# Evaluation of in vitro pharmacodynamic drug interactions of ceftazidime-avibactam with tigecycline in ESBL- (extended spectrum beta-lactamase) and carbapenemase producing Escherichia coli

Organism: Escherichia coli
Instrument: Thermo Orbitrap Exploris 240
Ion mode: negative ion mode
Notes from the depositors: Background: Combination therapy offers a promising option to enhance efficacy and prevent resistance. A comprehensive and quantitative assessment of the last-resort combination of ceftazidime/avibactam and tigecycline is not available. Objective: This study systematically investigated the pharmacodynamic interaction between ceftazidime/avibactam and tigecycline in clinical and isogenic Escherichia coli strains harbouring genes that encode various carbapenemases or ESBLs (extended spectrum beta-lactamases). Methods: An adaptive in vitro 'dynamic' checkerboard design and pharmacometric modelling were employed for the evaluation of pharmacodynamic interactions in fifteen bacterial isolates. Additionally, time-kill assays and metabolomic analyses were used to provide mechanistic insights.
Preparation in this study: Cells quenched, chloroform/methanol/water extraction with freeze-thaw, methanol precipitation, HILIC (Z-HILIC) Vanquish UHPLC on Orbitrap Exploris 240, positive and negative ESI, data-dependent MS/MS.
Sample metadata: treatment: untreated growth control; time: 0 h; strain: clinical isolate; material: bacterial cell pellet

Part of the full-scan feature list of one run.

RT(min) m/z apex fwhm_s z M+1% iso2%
11.50 227.9608 2.2e5 7 - - -
11.50 184.9711 2.0e5 8 1 10 11
11.50 100.9337 1.9e5 9 - - -
11.50 173.0447 1.5e5 8 - - -
11.50 746.1008 1.1e5 6 - - -
11.50 217.0831 9.3e4 6 - - -
11.50 243.9768 8.0e4 8 - - -
11.50 169.9737 7.6e4 7 - - -
11.50 251.9883 7.2e4 7 - - -
11.51 128.0355 1.7e6 4 1 5 -
11.51 315.0813 1.4e6 5 1 10 -
11.51 320.0980 8.5e5 5 1 7 -
11.51 150.0594 8.2e5 6 - - -
11.51 246.9713 1.7e5 8 1 23 -
11.51 152.0599 1.3e5 5 - - -
11.51 325.1148 1.2e5 6 - - -
11.51 404.5540 9.0e4 8 - - -
11.51 181.9765 7.8e4 8 - - -
11.51 75.0088 7.5e4 70 - - -
11.52 331.0553 4.1e5 5 1 14 6
11.52 337.0634 3.9e5 6 1 13 -
11.52 201.9815 2.9e5 8 - - -
11.52 336.0721 2.3e5 5 - - -
11.52 228.0491 1.8e5 8 - - -
11.52 358.0543 1.4e5 6 - - -
11.53 191.0199 3.3e5 9 - - -
11.53 342.0802 2.2e5 6 - - -
11.53 353.0374 2.1e5 6 1 13 -
11.53 121.0886 1.1e5 410 - - -
11.53 375.0195 1.1e5 6 - - -
11.53 102.0383 1.1e5 10 - - -
11.53 359.0454 1.0e5 6 - - -
11.53 205.9949 9.9e4 8 - - -
11.53 151.0383 7.2e4 5 - - -
11.54 133.0523 6.7e5 3 - - -
11.54 98.0248 4.0e5 9 - - -
11.55 245.1144 1.5e5 11 - - -
11.55 231.0236 1.2e5 5 - - -
11.55 205.0355 7.9e4 13 - - -
11.56 163.0402 4.5e5 4 1 11 -
11.56 305.0789 4.4e5 4 - - -
11.56 91.0554 1.4e5 6 - - -
11.56 218.9424 1.1e5 11 - - -
11.56 321.0529 1.0e5 4 - - -
11.56 133.9919 9.4e4 15 - - -
11.56 271.9905 8.3e4 5 - - -
11.57 135.0405 3.1e5 3 - - -
11.57 181.0508 1.5e5 6 - - -
11.57 310.0958 1.3e5 4 - - -
11.57 304.9792 9.0e4 11 - - -
11.58 165.0195 4.0e5 23 1 9 -
11.58 311.0016 1.3e5 6 - - -
11.58 180.9909 1.3e5 7 - - -
11.58 327.0610 1.1e5 5 - - -
11.58 137.8920 7.5e4 14 - - -
11.59 236.9530 5.0e5 22 1 4 3
11.59 91.0505 3.2e5 8 - - -
11.60 194.9060 2.1e6 6 - - -
11.60 132.0304 8.5e5 7 1 4 -
11.60 295.0767 6.2e5 6 - - -
11.60 235.9691 2.2e5 6 - - -
11.60 145.9827 1.3e5 5 - - -
11.60 311.0507 1.2e5 6 - - -
11.60 218.0469 8.2e4 10 - - -
11.60 127.9721 7.7e4 6 - - -
11.60 237.9530 7.3e4 22 1 19 -
11.61 291.0633 9.5e4 6 - - -
11.62 192.9116 1.0e5 16 - - -
11.62 132.9004 8.7e4 13 - - -
11.63 134.8948 1.9e6 14 - - -
11.63 240.0289 9.6e4 11 - - -
11.63 136.0473 7.2e4 4 - - -
11.64 194.9060 2.2e6 9 - - -
11.64 136.8918 6.2e5 9 - - -
11.64 155.0019 5.1e5 20 - - -
11.64 195.9060 2.9e5 16 - - -
11.64 135.8950 1.9e5 14 1 8 -
11.65 61.0182 2.0e6 4 - - -
11.65 221.0214 4.8e5 10 - - -
11.65 251.9847 1.4e5 13 - - -
11.65 103.0038 7.5e4 26 - - -
11.66 156.9911 5.0e5 12 - - -
11.66 256.0028 8.0e4 11 - - -
11.70 179.0383 1.4e5 22 - - -
11.72 61.0182 2.1e6 8 - - -
11.72 116.9287 5.8e5 11 - - -
11.72 160.0825 3.1e5 16 - - -
11.73 231.0988 6.8e5 6 1 9 -
11.74 323.0289 2.0e6 6 1 8 2
11.74 61.0183 2.0e6 3 - - -
11.74 257.0781 1.5e6 6 1 9 1
11.75 146.9661 1.0e6 6 - - -
11.75 235.9538 1.1e5 17 - - -
11.76 61.0182 2.0e6 4 - - -
11.76 210.9318 7.4e4 16 - - -
11.77 117.0195 2.3e5 22 - - -
11.78 61.0183 2.0e6 4 - - -
11.79 83.0252 3.5e5 48 - - -
11.80 172.9581 2.0e5 16 - - -
11.81 117.0195 6.6e5 3 - - -
11.81 156.9911 4.9e5 8 - - -
11.81 188.0567 7.7e4 8 - - -
11.83 196.9945 7.6e4 18 - - -
11.86 91.0302 7.3e4 26 - - -
11.87 73.0296 1.5e6 3 - - -
11.87 136.0438 6.4e5 7 - - -
11.87 160.0617 2.0e5 6 1 7 -
11.88 174.0410 7.9e4 5 - - -
11.88 117.0361 7.4e4 4 - - -
11.89 146.9661 1.8e6 9 - - -
11.91 137.1047 1.5e5 325 - - -
11.93 221.0045 9.7e4 8 - - -
11.94 106.0412 1.1e5 2 - - -
11.96 294.9839 1.1e5 7 - - -
11.98 316.9658 1.5e5 8 - - -
11.98 397.0368 1.2e5 4 - - -
11.99 61.0181 2.1e6 3 - - -
11.99 99.0089 1.6e6 7 1 5 -
11.99 413.0110 1.1e5 4 - - -
11.99 199.0101 7.2e4 9 - - -
12.00 201.9971 1.3e6 8 1 5 2
12.00 257.0281 1.2e6 5 1 9 2
12.00 216.9447 9.4e5 8 1 3 4
12.00 171.0066 3.1e5 6 - - -
12.00 273.0020 2.7e5 6 1 9 -
12.00 279.0100 2.2e5 7 - - -
12.01 199.0226 1.9e5 8 - - -
12.01 65.0146 1.8e5 111 - - -
12.01 217.9449 1.1e5 7 - - -
12.01 214.9876 9.0e4 8 - - -
12.02 300.9920 1.8e5 8 - - -
12.02 106.0412 1.0e5 4 - - -
12.03 61.0182 2.0e6 5 - - -
12.03 179.0384 1.6e5 30 - - -
12.03 236.9784 7.8e4 11 - - -
12.05 155.0019 5.1e5 10 - - -
12.05 229.0121 1.8e5 6 - - -
12.05 401.0163 1.7e5 8 - - -
12.06 61.0182 2.0e6 3 - - -
12.07 73.0296 2.0e6 4 - - -
12.08 227.9370 7.2e4 5 - - -
12.09 145.0144 1.7e6 4 1 5 1
12.09 101.0245 6.7e5 4 1 3 -
12.09 168.9910 9.3e4 6 - - -
12.09 229.9921 8.5e4 5 - - -
12.10 606.0745 2.0e6 5 1 19 4
12.10 347.0405 1.0e5 7 - - -
12.11 61.0182 2.0e6 2 - - -
12.11 628.0563 3.5e5 5 1 19 4
12.11 302.5339 2.8e5 4 2 19 -
12.11 208.9348 2.2e5 24 - - -
12.11 644.0302 1.2e5 6 1 23 -
12.12 155.0019 5.3e5 25 - - -
12.12 250.9818 1.3e5 24 - - -
12.12 313.9312 1.2e5 26 - - -
12.12 286.9122 9.2e4 23 - - -
12.13 156.9911 4.6e5 17 1 6 -
12.13 210.9318 9.0e4 24 - - -
12.15 61.0182 2.0e6 3 - - -
12.15 278.0007 1.1e5 24 - - -
12.16 89.0245 3.0e5 6 - - -
12.17 61.0182 2.0e6 4 - - -
12.19 146.9661 1.7e6 11 - - -
12.19 119.9471 9.1e4 18 - - -
12.19 232.9249 7.2e4 24 - - -
12.20 243.0988 6.4e5 5 1 11 -
12.20 306.0499 4.9e5 6 1 9 -
12.20 131.0352 1.7e5 18 - - -
12.22 196.9945 1.0e5 23 - - -
12.23 61.0182 1.9e6 4 - - -
12.24 68.0143 9.5e4 58 - - -
12.25 172.9581 2.4e5 23 - - -
12.26 247.0937 3.6e5 6 1 9 -
12.27 61.0181 2.1e6 6 - - -
12.27 127.0014 1.7e5 6 - - -
12.31 83.0251 3.4e5 3 - - -
12.34 61.0181 2.0e6 3 - - -
12.34 83.0251 3.3e5 3 - - -
12.34 393.5421 2.6e5 7 - - -
12.36 129.0195 5.6e5 6 1 6 -
12.36 232.0076 2.0e5 8 1 7 -
12.37 132.8680 2.2e5 29 - - -
12.37 766.1074 1.7e5 11 1 28 -
12.37 562.0481 1.6e5 4 1 16 -
12.37 179.0383 1.4e5 24 - - -
12.37 788.0897 7.3e4 8 - - -
12.38 606.0743 1.9e5 5 1 20 -
12.38 401.5291 9.4e4 8 2 28 -
12.39 255.1100 5.4e5 5 1 10 -
12.39 383.5486 9.7e4 8 2 41 -
12.39 311.0766 8.3e4 4 1 13 -
12.40 61.0181 2.1e6 4 - - -
12.40 295.1025 2.0e5 6 1 12 -
12.42 96.9697 1.3e6 2 - - -
12.42 129.0195 6.3e5 4 - - -
12.42 134.8663 7.2e4 25 - - -
12.43 233.0780 1.4e6 3 1 9 -
12.43 78.9591 3.8e5 2 - - -
12.43 165.0195 2.7e5 24 1 12 -
12.43 371.0980 7.9e4 4 - - -
12.43 251.0038 7.8e4 8 - - -
12.44 272.8834 6.5e5 3 - - -
12.44 195.9060 4.7e5 4 1 10 -
12.44 246.9553 2.0e5 4 - - -
12.44 192.9116 1.5e5 4 - - -
12.44 184.9549 1.2e5 4 - - -
12.44 273.8833 1.1e5 4 - - -
12.44 160.0253 7.1e4 3 - - -
12.45 78.9591 1.2e6 2 - - -
12.45 245.1144 3.6e5 6 1 9 -
12.45 290.0996 7.9e4 5 - - -
12.46 178.8845 8.6e5 2 - - -
12.46 182.9970 2.4e5 7 - - -
12.46 227.1039 1.3e5 6 1 15 -
12.46 343.0916 8.4e4 4 - - -
12.46 196.9007 7.8e4 7 - - -
12.46 328.9374 7.3e4 8 - - -
12.48 179.8846 1.1e5 9 1 14 -
12.49 197.8951 1.4e6 8 1 12 2
12.49 178.8845 1.3e6 8 - - -
12.49 194.9007 5.2e5 9 - - -
12.49 229.0120 1.6e5 8 - - -
12.49 296.8202 1.5e5 7 1 23 -
12.49 330.8796 1.4e5 11 - - -
12.49 207.9922 1.3e5 9 - - -
12.49 532.8412 8.6e4 12 - - -
12.49 390.9009 7.6e4 6 - - -
12.50 78.9591 2.0e6 9 - - -
12.50 292.9236 5.7e5 7 - - -
12.50 213.0882 5.2e5 5 1 11 -
12.50 329.0759 2.5e5 5 1 10 -
12.50 278.9497 1.3e5 7 - - -
12.50 158.9256 1.3e5 7 - - -
12.50 334.8799 1.2e5 8 - - -
12.50 428.8566 1.2e5 10 - - -
12.51 61.0181 2.1e6 6 - - -
12.51 231.0988 1.2e6 5 1 9 -
12.51 314.9056 4.2e5 11 - - -
12.51 412.8828 3.0e5 9 - - -
12.51 184.9859 1.5e5 12 - - -
12.51 434.8647 1.0e5 13 - - -
12.52 174.9471 6.2e5 18 - - -
12.52 216.9286 3.4e5 13 - - -
12.52 254.9134 3.2e5 11 - - -
12.52 198.9181 1.4e5 13 - - -
12.52 198.9835 7.5e4 14 - - -
12.53 61.0182 2.0e6 8 - - -
12.53 548.8156 8.1e4 11 - - -
12.54 152.9865 4.1e5 5 - - -
12.54 178.9729 2.2e5 18 - - -
12.54 184.9585 1.4e5 5 - - -
12.54 236.9028 1.2e5 10 - - -
12.54 98.9739 7.5e4 3 - - -
12.55 61.9880 7.1e4 4 - - -
12.56 257.9749 1.8e5 4 - - -
12.56 314.8803 8.3e4 10 - - -
12.57 232.9025 1.2e5 14 - - -
12.57 352.8502 8.6e4 11 - - -
12.57 450.8386 7.6e4 13 - - -
12.58 274.8724 3.9e5 13 - - -
12.58 336.8877 1.1e5 14 - - -
12.58 275.8723 7.2e4 18 - - -
12.59 152.9865 3.6e5 7 1 4 6
12.62 116.9287 2.2e5 7 - - -
12.62 352.8617 8.1e4 9 - - -
12.63 155.0019 4.9e5 6 - - -
12.64 272.8834 6.4e5 6 - - -
12.64 217.0832 2.6e5 5 1 12 -
12.64 350.8611 7.5e4 5 - - -
12.65 61.0182 2.0e6 4 - - -
12.65 195.9060 4.4e5 12 1 9 -
12.65 273.8833 1.2e5 6 - - -
12.65 196.9024 7.6e4 7 - - -
12.66 268.9161 9.7e4 18 - - -
12.67 62.7837 2.8e5 2 - - -
12.67 192.9116 1.4e5 12 - - -
12.67 304.9792 7.5e4 12 - - -
12.68 191.0199 1.2e6 15 1 6 1
12.68 155.0019 5.2e5 6 - - -
12.68 73.0296 4.9e5 28 - - -
12.68 523.9996 1.1e5 8 - - -
12.68 87.0088 7.2e4 31 - - -
12.69 133.9919 1.2e5 23 - - -
12.69 545.9811 1.2e5 9 - - -
12.69 62.8951 7.3e4 2 - - -
12.70 61.0181 2.1e6 3 - - -
12.70 83.0252 3.7e5 24 1 4 -
12.71 587.0296 5.0e5 5 1 17 4
12.71 158.9393 2.2e5 15 - - -
12.71 685.0062 2.2e5 5 1 18 -
12.71 448.0046 2.1e5 9 1 13 -
12.71 603.0035 1.9e5 5 1 21 -
12.71 65.0146 1.7e5 58 - - -
12.71 462.1735 7.6e4 6 1 30 -
12.72 463.9785 9.1e4 8 - - -
12.73 62.7837 8.1e5 2 - - -
12.73 205.0355 1.9e5 17 - - -
12.73 168.9814 1.1e5 7 - - -
12.73 251.0037 7.3e4 5 - - -
12.74 61.0182 2.0e6 3 - - -
12.74 356.1040 9.7e4 22 - - -
12.75 618.0853 6.4e5 5 1 20 5
12.75 217.0831 2.5e5 4 1 10 -
12.75 179.0383 1.4e5 6 - - -
12.76 61.0181 2.0e6 5 - - -
12.77 259.0226 2.9e5 7 1 8 -
12.77 377.0344 8.6e4 6 2 28 -
12.78 322.0448 9.8e5 6 1 8 2
12.78 233.0781 6.5e5 6 1 7 -
12.78 134.0474 1.2e5 64 - - -
12.78 420.0222 7.6e4 7 - - -
12.80 345.0081 9.3e4 10 - - -
12.80 246.0338 9.2e4 13 - - -
12.81 248.0303 9.4e4 10 - - -
12.81 284.9868 8.1e4 16 - - -
12.82 246.0276 2.4e5 12 - - -
12.82 366.9903 1.0e5 11 - - -
12.83 96.9697 1.6e6 4 - - -
12.83 249.0267 4.5e5 11 - - -
12.83 124.0197 2.0e5 11 - - -
12.84 269.0129 2.0e5 14 - - -
12.85 89.0245 3.4e5 77 - - -
12.85 359.0157 7.5e4 5 - - -
12.87 61.0182 2.1e6 3 - - -
12.87 261.0382 1.7e6 6 1 6 2
12.87 219.0625 1.1e5 4 - - -
12.90 61.0181 2.0e6 4 - - -
12.91 349.5356 1.1e5 6 - - -
12.92 338.5446 2.0e6 6 1 6 -
12.92 678.0951 6.2e5 6 1 22 5
12.93 141.0171 2.3e6 2 - - -
12.93 339.0464 4.0e5 6 2 31 -
12.93 700.0773 7.2e4 6 1 28 -
12.94 115.0038 1.2e6 3 - - -
12.95 156.9911 4.1e5 7 - - -
12.95 71.0139 3.9e5 3 1 4 -
12.95 259.0226 3.4e5 6 1 8 -
12.95 119.0171 2.5e5 37 - - -
12.96 61.0182 1.9e6 6 - - -
12.98 83.0252 3.8e5 7 - - -
12.99 78.9591 1.6e5 9 - - -
12.99 106.0412 1.1e5 4 - - -
13.01 156.9911 4.2e5 5 - - -
13.01 289.0332 3.1e5 6 1 8 -
13.01 173.0093 2.6e5 3 - - -
13.05 61.0181 2.0e6 9 - - -
13.05 155.0019 5.8e5 14 - - -
13.08 374.0633 2.3e5 6 2 28 -
13.08 232.9248 1.1e5 32 - - -
13.09 173.0093 1.3e6 6 1 6 -
13.09 129.0195 5.3e5 5 1 5 -
13.09 73.0296 4.8e5 6 - - -
13.09 156.9910 4.1e5 5 - - -
13.09 362.0513 2.6e5 7 1 12 -
13.09 313.9312 2.3e5 41 - - -
13.09 85.0296 1.8e5 7 - - -
13.09 111.0089 1.0e5 7 - - -
13.10 639.1088 1.6e6 5 1 23 6
13.10 179.0383 1.7e5 40 - - -
13.10 601.1621 1.5e5 4 1 23 -
13.10 189.0519 8.4e4 4 - - -
13.11 61.0182 1.9e6 2 - - -
13.11 203.0675 1.6e5 5 1 9 -
13.12 286.9121 1.4e5 32 - - -
13.12 210.9318 1.4e5 34 - - -
13.14 288.9091 7.3e4 32 - - -
13.16 242.1512 1.3e5 9 - - -
13.18 61.0181 1.9e6 2 - - -
13.18 156.9910 4.2e5 7 - - -
13.20 355.9784 7.7e4 30 - - -
13.23 61.0181 1.9e6 4 - - -
13.23 402.9955 7.3e5 7 1 10 3
13.23 83.0251 3.8e5 12 - - -
13.23 106.0412 1.1e5 3 - - -
13.23 424.9775 7.5e4 7 - - -
13.25 278.0007 1.7e5 41 - - -
13.25 423.0305 1.1e5 23 1 20 -
13.28 172.9581 2.8e5 34 - - -
13.30 146.9661 5.7e5 22 - - -
13.31 156.9910 4.2e5 10 - - -
13.32 141.0171 2.3e6 4 - - -
13.34 480.9823 9.4e4 8 1 10 -
13.34 91.0302 7.3e4 70 - - -
13.36 141.0170 2.1e6 4 - - -
13.36 61.0181 1.9e6 6 - - -
13.36 83.0251 3.8e5 6 - - -
13.40 141.0170 2.2e6 8 - - -
13.41 61.0182 1.9e6 3 - - -
13.42 531.2422 7.3e4 7 1 23 -
13.43 61.0181 2.0e6 3 - - -
13.43 96.9601 8.7e5 3 - - -
13.43 149.0093 2.3e5 3 - - -
13.43 235.9538 1.9e5 42 - - -
13.43 125.0245 7.9e4 5 - - -
13.43 184.0018 7.4e4 9 - - -
13.44 96.9697 4.5e5 49 - - -
13.45 61.0181 1.9e6 3 - - -
13.46 259.0225 8.9e5 6 1 7 2
13.46 165.0195 3.6e5 71 - - -
13.46 241.0580 7.6e4 4 - - -
